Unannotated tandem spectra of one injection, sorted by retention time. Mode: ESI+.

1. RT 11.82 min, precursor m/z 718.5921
m/z	rel. int.
75.0266	1.00
117.0729	0.47
360.2384	0.28
93.0371	0.25
304.2298	0.21
286.2205	0.17
328.2658	0.10
149.0453	0.08
579.9757	0.06
365.9742	0.04
217.9933	0.04

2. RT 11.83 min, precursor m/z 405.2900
m/z	rel. int.
362.2367	1.00
151.0408	0.40
363.2371	0.34
169.0513	0.29
150.0438	0.15
149.0443	0.11
168.0560	0.09
167.0551	0.07
361.2377	0.07
171.0314	0.03
364.2384	0.03
170.0531	0.02

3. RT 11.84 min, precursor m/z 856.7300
m/z	rel. int.
185.1100	1.00
328.2640	0.87
184.2059	0.73
143.0632	0.69
167.0995	0.54
360.2370	0.41
182.1900	0.37
304.2301	0.32
286.2205	0.06
668.5228	0.05
638.6347	0.05
183.1925	0.04
305.2325	0.04
120.9621	0.02

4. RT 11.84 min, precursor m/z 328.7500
m/z	rel. int.
75.0266	1.00
117.0730	0.28
93.0369	0.18
286.2189	0.18
304.2294	0.12
76.0261	0.04
287.2213	0.04
305.2319	0.03

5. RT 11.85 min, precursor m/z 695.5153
m/z	rel. int.
328.2654	1.00
346.2758	0.39
329.2680	0.23
402.2849	0.17
304.2295	0.10
347.2782	0.09
286.2189	0.07
117.0731	0.06
403.2867	0.05
330.2638	0.05
695.5166	0.04
348.2764	0.02

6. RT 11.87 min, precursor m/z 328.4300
m/z	rel. int.
75.0266	1.00
117.0730	0.32
286.2185	0.21
93.0369	0.19
304.2287	0.15
76.0260	0.04
287.2222	0.04
305.2321	0.03

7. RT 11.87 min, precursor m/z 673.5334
m/z	rel. int.
75.0265	1.00
117.0729	0.38
93.0369	0.19
286.2186	0.17
304.2291	0.17
328.2650	0.10
360.2366	0.06
149.0444	0.03
76.0260	0.02

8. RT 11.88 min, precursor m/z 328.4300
m/z	rel. int.
75.0266	1.00
117.0731	0.25
286.2189	0.19
93.0370	0.19
304.2294	0.14
76.0261	0.04
287.2217	0.03

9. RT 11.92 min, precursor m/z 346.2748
m/z	rel. int.
75.0266	1.00
286.2188	0.51
304.2293	0.47
93.0369	0.21
117.0730	0.20
287.2213	0.08
305.2321	0.07
242.2294	0.05
230.2108	0.04
260.2401	0.03
76.0260	0.03

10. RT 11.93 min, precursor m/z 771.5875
m/z	rel. int.
360.2366	1.00
149.0446	0.34
167.0548	0.18
75.0266	0.15
361.2394	0.14
304.2315	0.10
328.2662	0.10
117.0731	0.07
286.2195	0.06
99.0919	0.03
93.0371	0.03
100.1121	0.03
366.7222	0.02

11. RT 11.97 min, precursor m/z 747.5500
m/z	rel. int.
328.2650	1.00
117.0731	0.92
304.2296	0.83
360.2365	0.34
286.2199	0.23
223.0625	0.22
329.2682	0.09
305.2324	0.06
149.0449	0.04
304.2614	0.04
225.0428	0.04
644.6674	0.03
361.2353	0.03
133.0859	0.03
233.8351	0.02
209.8383	0.02
118.0771	0.02

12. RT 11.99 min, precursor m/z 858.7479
m/z	rel. int.
75.0266	1.00
186.2214	0.60
117.0731	0.47
328.2653	0.27
360.2372	0.27
93.0370	0.24
304.2296	0.22
143.0633	0.18
185.1103	0.18
286.2195	0.13
167.0996	0.12
149.0449	0.06
184.2057	0.05
69.0452	0.04
361.2397	0.03
167.0553	0.03
187.2251	0.03
329.2690	0.03
76.0261	0.02

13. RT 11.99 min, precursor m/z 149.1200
m/z	rel. int.
73.0656	1.00
121.0288	0.56
133.8912	0.30
107.0348	0.27
113.9296	0.27
113.9373	0.26
74.0359	0.26
69.9885	0.24

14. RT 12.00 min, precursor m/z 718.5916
m/z	rel. int.
75.0266	1.00
117.0733	0.41
360.2341	0.32
328.2654	0.25
93.0370	0.25
304.2301	0.19
286.2180	0.06
579.4363	0.06
221.0162	0.05

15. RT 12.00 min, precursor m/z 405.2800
m/z	rel. int.
362.2365	1.00
363.2379	0.41
151.0412	0.31
169.0518	0.15
149.0448	0.05
361.2372	0.05
150.0450	0.04
168.0567	0.03
364.2380	0.03
167.0563	0.02
119.9149	0.02
291.2463	0.02
402.8098	0.02
142.8822	0.02

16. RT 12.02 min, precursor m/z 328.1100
m/z	rel. int.
75.0266	1.00
117.0730	0.27
93.0369	0.24
304.2293	0.18
286.2188	0.17
305.2320	0.02
76.0261	0.02

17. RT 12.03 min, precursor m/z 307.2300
m/z	rel. int.
288.2181	1.00
307.2320	0.57
289.2213	0.25
77.0234	0.07
75.0267	0.06
244.2274	0.05
219.8053	0.05
95.0336	0.05
200.8577	0.05
148.8158	0.05
261.1988	0.04
73.9315	0.03
52.0506	0.03

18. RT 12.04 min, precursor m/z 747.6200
m/z	rel. int.
328.2647	1.00
117.0731	0.95
304.2294	0.85
360.2380	0.28
286.2188	0.26
223.0630	0.11
361.2366	0.08
329.2651	0.07
584.4197	0.06
209.0995	0.05
216.2701	0.05
348.1960	0.05

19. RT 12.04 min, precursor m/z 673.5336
m/z	rel. int.
75.0265	1.00
117.0730	0.40
93.0369	0.22
304.2292	0.20
286.2187	0.16
328.2652	0.11
360.2369	0.07
149.0445	0.03
76.0261	0.02
305.2321	0.02

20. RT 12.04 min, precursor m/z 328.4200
m/z	rel. int.
75.0266	1.00
117.0729	0.29
286.2188	0.19
93.0369	0.19
304.2293	0.15
76.0261	0.04
305.2331	0.03
287.2210	0.03

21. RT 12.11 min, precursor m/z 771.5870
m/z	rel. int.
360.2362	1.00
149.0447	0.34
75.0266	0.22
167.0554	0.18
99.0920	0.15
361.2392	0.09
117.0732	0.07
304.2302	0.07
328.2657	0.06
458.5016	0.05
738.0021	0.04
536.0528	0.04
89.0599	0.04
286.2171	0.04
100.1123	0.04
146.8137	0.04
268.8839	0.03
75.9628	0.03
72.9203	0.03
55.9921	0.03

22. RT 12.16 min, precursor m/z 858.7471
m/z	rel. int.
75.0266	1.00
186.2213	0.60
117.0731	0.47
328.2655	0.26
360.2365	0.25
93.0370	0.24
304.2295	0.23
185.1101	0.18
143.0632	0.17
286.2187	0.13
167.0997	0.11
149.0444	0.07
184.2057	0.06
69.0455	0.04
167.0558	0.03
329.2692	0.03
305.2344	0.02
187.2254	0.02
76.0261	0.02
361.2403	0.02

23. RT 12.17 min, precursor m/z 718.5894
m/z	rel. int.
75.0266	1.00
117.0727	0.46
360.2390	0.38
304.2318	0.30
93.0371	0.27
328.2668	0.24
286.2198	0.13
444.3323	0.06
191.8875	0.05
90.0243	0.05

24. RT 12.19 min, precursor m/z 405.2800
m/z	rel. int.
362.2354	1.00
363.2383	0.47
151.0413	0.47
169.0524	0.31
149.0446	0.10
150.0448	0.10
390.4618	0.08
167.0545	0.07
364.2398	0.07
166.0460	0.07
264.1288	0.06
70.0132	0.06
72.9181	0.06
78.9364	0.06
53.0437	0.04

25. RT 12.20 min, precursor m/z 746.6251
m/z	rel. int.
74.0969	1.00
75.0266	0.42
117.0732	0.15
93.0371	0.12
304.2294	0.08
328.2654	0.06
286.2190	0.05
366.2291	0.04
89.0603	0.04
115.8627	0.04
478.8271	0.04
638.3597	0.04
115.0014	0.03

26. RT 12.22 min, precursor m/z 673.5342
m/z	rel. int.
75.0266	1.00
117.0730	0.40
93.0370	0.27
304.2293	0.24
286.2190	0.14
328.2655	0.11
360.2371	0.07
149.0446	0.03
305.2315	0.02

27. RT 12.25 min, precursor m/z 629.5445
m/z	rel. int.
360.2369	1.00
149.0446	0.36
167.0553	0.14
361.2406	0.14
186.2202	0.02
56.0265	0.02
75.0267	0.02
555.1500	0.02
113.9348	0.02

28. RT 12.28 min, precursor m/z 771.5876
m/z	rel. int.
360.2367	1.00
149.0446	0.37
75.0264	0.20
167.0557	0.19
304.2308	0.14
361.2406	0.07
99.0919	0.06
286.2206	0.06
455.7620	0.05
403.9047	0.04
328.2662	0.04
136.0646	0.03
98.0715	0.03

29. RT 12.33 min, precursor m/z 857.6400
m/z	rel. int.
328.2649	1.00
186.2212	0.67
360.2360	0.52
185.1100	0.36
304.2293	0.34
143.0633	0.21
167.0995	0.21
184.2055	0.17
286.2186	0.13
149.0444	0.09
329.2685	0.04
182.1899	0.04
361.2411	0.03
167.0544	0.03

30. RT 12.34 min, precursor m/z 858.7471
m/z	rel. int.
75.0265	1.00
186.2211	0.58
117.0729	0.47
328.2649	0.26
360.2368	0.26
93.0369	0.24
304.2291	0.23
185.1100	0.13
286.2188	0.12
143.0631	0.12
167.0995	0.07
149.0444	0.07
184.2055	0.06
361.2392	0.03
167.0551	0.03
69.0452	0.03
329.2671	0.03
187.2249	0.03
76.0260	0.02

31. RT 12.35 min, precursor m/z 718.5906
m/z	rel. int.
328.2650	1.00
346.2757	0.39
329.2673	0.27
304.2291	0.17
75.0266	0.15
286.2185	0.11
347.2774	0.10
402.2863	0.10
117.0730	0.09
186.2210	0.07
360.2361	0.05
330.2671	0.05
403.2878	0.03
93.0368	0.03
305.2304	0.03

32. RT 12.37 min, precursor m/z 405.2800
m/z	rel. int.
362.2364	1.00
151.0415	0.37
363.2366	0.29
169.0519	0.24
150.0443	0.13
361.2386	0.08
149.0448	0.05
328.6691	0.04
148.8169	0.04
196.8532	0.03
182.8408	0.03
343.0768	0.03
332.9869	0.03
130.8370	0.03
63.9769	0.03

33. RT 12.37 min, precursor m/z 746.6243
m/z	rel. int.
74.0969	1.00
75.0265	0.40
117.0733	0.21
93.0369	0.08
328.2648	0.07
360.2416	0.05
223.0650	0.05
643.7631	0.04
304.2265	0.04
180.1091	0.04
148.8143	0.04
70.9310	0.03

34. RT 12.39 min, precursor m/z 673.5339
m/z	rel. int.
75.0266	1.00
117.0730	0.41
93.0370	0.28
304.2294	0.25
286.2189	0.14
328.2653	0.12
360.2372	0.07
149.0446	0.03
305.2318	0.02

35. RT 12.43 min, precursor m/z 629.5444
m/z	rel. int.
360.2362	1.00
149.0445	0.34
167.0548	0.18
361.2393	0.11
284.2765	0.03
75.0265	0.03
186.2222	0.02

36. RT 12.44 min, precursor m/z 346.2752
m/z	rel. int.
75.0265	1.00
304.2291	0.55
286.2186	0.49
93.0368	0.26
117.0729	0.23
305.2316	0.09
287.2216	0.06
230.2104	0.05
242.2287	0.04
76.0260	0.04
260.2391	0.02

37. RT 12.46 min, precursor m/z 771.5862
m/z	rel. int.
360.2372	1.00
149.0453	0.27
99.0920	0.13
75.0266	0.11
304.2292	0.10
117.0731	0.10
361.2408	0.09
167.0553	0.09
328.2656	0.08
164.1947	0.06
186.9904	0.06
131.8910	0.05

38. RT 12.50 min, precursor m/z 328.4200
m/z	rel. int.
75.0265	1.00
117.0729	0.27
93.0369	0.26
304.2291	0.20
286.2187	0.16
76.0260	0.04
305.2313	0.04
287.2211	0.03

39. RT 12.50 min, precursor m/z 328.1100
m/z	rel. int.
75.0265	1.00
117.0729	0.30
93.0369	0.26
304.2291	0.22
286.2186	0.17

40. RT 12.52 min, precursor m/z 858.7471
m/z	rel. int.
75.0266	1.00
186.2212	0.63
117.0730	0.47
328.2647	0.29
360.2370	0.28
93.0369	0.25
304.2292	0.24
185.1100	0.20
143.0633	0.18
286.2187	0.14
167.0995	0.13
149.0446	0.08
184.2051	0.05
69.0452	0.04
361.2395	0.04
167.0555	0.04
187.2253	0.04
329.2665	0.03
76.0261	0.03

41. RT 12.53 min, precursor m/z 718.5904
m/z	rel. int.
75.0265	1.00
360.2346	0.42
117.0732	0.34
93.0370	0.32
328.2628	0.12
286.2196	0.09
304.2307	0.08
266.2251	0.06
142.1790	0.05
63.9844	0.05

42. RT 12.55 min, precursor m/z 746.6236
m/z	rel. int.
74.0970	1.00
75.0266	0.31
117.0733	0.24
455.7530	0.08
93.0371	0.08
113.9361	0.07
382.8014	0.06
359.1239	0.06
143.0248	0.06
213.0370	0.06
121.8534	0.05
85.8914	0.05
53.0053	0.04

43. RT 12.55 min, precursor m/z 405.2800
m/z	rel. int.
362.2357	1.00
151.0411	0.36
363.2385	0.29
169.0522	0.26
149.0443	0.07
150.0450	0.06
364.2372	0.06
287.9318	0.05
245.0903	0.05
234.1692	0.04
89.9543	0.04
53.0026	0.03

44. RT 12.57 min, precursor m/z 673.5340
m/z	rel. int.
75.0266	1.00
117.0730	0.42
93.0369	0.24
304.2294	0.21
286.2189	0.16
328.2652	0.11
360.2372	0.06
149.0446	0.02
305.2317	0.02
76.0261	0.02

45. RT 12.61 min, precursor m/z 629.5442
m/z	rel. int.
360.2374	1.00
149.0446	0.33
361.2394	0.15
167.0554	0.15
282.7312	0.04
423.0202	0.04
463.4610	0.03
148.8140	0.03
372.7333	0.03
92.0214	0.02
113.9397	0.02

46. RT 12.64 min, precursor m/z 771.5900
m/z	rel. int.
360.2362	1.00
149.0446	0.31
75.0265	0.15
167.0556	0.13
328.2645	0.11
304.2327	0.06
99.0918	0.05
100.1128	0.04
117.0731	0.04
93.0368	0.03
714.4348	0.03
289.7851	0.03
278.7697	0.03
218.2742	0.03
361.2404	0.03
597.2712	0.03
74.9643	0.03
230.0370	0.03
83.8802	0.02

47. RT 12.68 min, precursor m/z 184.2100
m/z	rel. int.
167.0996	1.00
143.0635	0.47
75.0268	0.14
148.8183	0.14
115.8740	0.13

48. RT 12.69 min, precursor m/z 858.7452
m/z	rel. int.
75.0266	1.00
186.2212	0.61
117.0731	0.48
185.1103	0.30
93.0369	0.28
360.2365	0.26
328.2654	0.26
304.2290	0.26
143.0632	0.24
167.0994	0.18
286.2191	0.12
149.0443	0.08
184.2062	0.08
69.0452	0.05
187.2249	0.04
167.0555	0.02
329.2675	0.02

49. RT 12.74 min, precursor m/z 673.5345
m/z	rel. int.
75.0266	1.00
117.0730	0.40
93.0369	0.26
304.2292	0.23
286.2188	0.15
328.2652	0.12
360.2371	0.06
305.2315	0.02
149.0446	0.02

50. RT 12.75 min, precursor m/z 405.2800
m/z	rel. int.
362.2368	1.00
151.0419	0.42
169.0529	0.16
363.2410	0.15
393.1751	0.09
149.0444	0.06

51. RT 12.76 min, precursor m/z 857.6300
m/z	rel. int.
328.2650	1.00
186.2213	0.56
360.2359	0.46
185.1102	0.41
304.2299	0.36
143.0633	0.26
167.0996	0.22
184.2059	0.17
149.0443	0.07
286.2196	0.07
182.1900	0.05
361.2396	0.02

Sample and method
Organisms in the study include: Bacteria, Fungi
Mass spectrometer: Q Exactive Plus
Study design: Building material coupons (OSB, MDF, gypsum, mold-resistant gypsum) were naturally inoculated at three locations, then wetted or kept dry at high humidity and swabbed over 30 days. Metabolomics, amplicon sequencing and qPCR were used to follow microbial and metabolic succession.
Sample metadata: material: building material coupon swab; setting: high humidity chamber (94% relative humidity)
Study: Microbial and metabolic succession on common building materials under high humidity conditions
